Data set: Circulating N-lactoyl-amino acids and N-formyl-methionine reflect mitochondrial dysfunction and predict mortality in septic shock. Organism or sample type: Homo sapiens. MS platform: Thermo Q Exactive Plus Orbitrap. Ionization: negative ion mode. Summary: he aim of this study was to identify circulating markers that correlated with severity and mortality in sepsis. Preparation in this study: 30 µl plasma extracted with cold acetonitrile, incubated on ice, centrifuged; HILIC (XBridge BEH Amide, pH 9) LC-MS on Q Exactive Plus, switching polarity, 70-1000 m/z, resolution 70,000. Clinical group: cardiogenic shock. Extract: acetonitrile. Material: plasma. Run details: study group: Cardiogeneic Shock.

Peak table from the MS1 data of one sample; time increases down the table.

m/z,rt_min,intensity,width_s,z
94.981,8.18,3.8e5,133,-
159.114,8.18,3.1e5,13,1
227.102,8.18,2.7e5,27,1
341.192,8.18,8.7e4,13,-
313.090,8.18,6.5e4,13,-
294.179,8.18,3.1e4,221,-
299.170,8.18,2.8e4,22,-
197.093,8.18,2.7e4,99,-
221.031,8.18,2.7e4,37,-
423.196,8.18,2.4e4,10,-
319.064,8.20,5.2e5,20,1
146.102,8.20,4.7e5,15,1
185.091,8.20,1.6e5,19,-
313.186,8.20,1.1e5,14,-
267.094,8.20,6.9e4,18,-
325.162,8.20,6.5e4,16,-
230.076,8.20,6.0e4,15,-
265.057,8.20,6.0e4,19,-
203.057,8.20,4.6e4,19,-
229.081,8.20,4.5e4,19,-
115.015,8.20,4.5e4,138,-
309.105,8.20,4.2e4,20,-
243.075,8.20,3.1e4,22,-
361.111,8.20,3.0e4,14,-
391.108,8.20,2.9e4,18,-
115.921,8.22,3.2e4,17,-
331.100,8.22,3.0e4,14,-
247.166,8.22,2.9e4,9,-
145.041,8.25,4.0e4,13,-
349.097,8.25,2.9e4,27,-
347.060,8.27,2.7e4,20,-
98.967,8.33,3.0e4,23,-
397.043,8.37,2.7e4,44,-
233.924,8.42,4.9e4,73,-
278.001,8.48,5.2e4,119,-
173.130,8.57,3.0e4,13,-
154.948,8.59,4.5e5,138,-
77.016,8.63,3.1e4,114,-
118.952,8.72,2.7e4,262,-
191.028,8.79,3.3e4,31,-
174.041,8.81,8.9e4,118,-
191.107,8.81,2.6e4,9,-
235.954,8.83,2.0e5,264,-
74.025,8.83,7.1e4,34,-
191.011,8.83,4.1e4,20,-
325.184,8.83,3.6e4,18,-
311.169,8.85,4.5e4,16,-
160.025,8.85,3.8e4,64,-
265.148,8.85,2.4e4,18,-
504.012,8.87,2.6e4,57,-
508.001,8.89,1.0e5,58,-
344.013,8.89,6.3e4,13,-
203.068,8.89,4.8e4,82,-
255.881,8.89,4.7e4,79,-
465.991,8.92,6.7e4,62,-
605.979,8.92,2.5e4,61,-
567.939,8.94,2.6e4,77,-
191.011,8.96,4.6e4,22,-
112.012,8.96,3.1e4,66,-
191.029,8.98,4.6e4,30,-
160.991,8.98,2.8e4,283,-
344.202,9.00,3.7e4,43,-
111.009,9.04,5.2e5,73,-
343.004,9.04,1.1e5,49,-
317.046,9.04,3.8e4,60,-
86.001,9.04,3.4e4,41,-
523.975,9.04,3.0e4,61,-
300.005,9.07,6.7e4,43,-
343.784,9.07,5.4e4,26,-
130.051,9.07,4.3e4,383,-
427.001,9.07,3.7e4,49,-
116.983,9.07,2.9e4,78,-
171.103,9.09,3.4e4,518,-
293.998,9.09,2.6e4,40,-
226.976,9.09,2.4e4,35,-
343.974,9.11,1.1e5,49,-
710.979,9.11,7.2e4,43,-
103.921,9.11,2.9e4,49,-
273.891,9.13,1.3e5,48,-
344.017,9.13,1.1e5,55,-
688.997,9.13,8.0e4,36,-
209.030,9.13,5.7e4,61,-
191.029,9.13,4.6e4,17,-
625.971,9.13,4.1e4,48,-
274.891,9.13,3.3e4,32,-
477.939,9.13,3.1e4,49,-
344.030,9.13,2.6e4,53,-
205.035,9.13,2.6e4,68,-
140.012,9.13,2.6e4,133,-
343.978,9.15,1.2e5,44,-
191.013,9.15,4.9e4,32,-
425.998,9.17,2.3e5,66,-
190.036,9.17,1.5e5,70,-
200.986,9.20,1.6e5,93,1
461.965,9.20,9.5e4,70,-
191.011,9.20,5.0e4,39,-
590.005,9.20,4.3e4,70,-
191.108,9.20,3.5e4,19,-
463.954,9.22,9.7e4,73,1
559.941,9.22,2.7e4,66,-
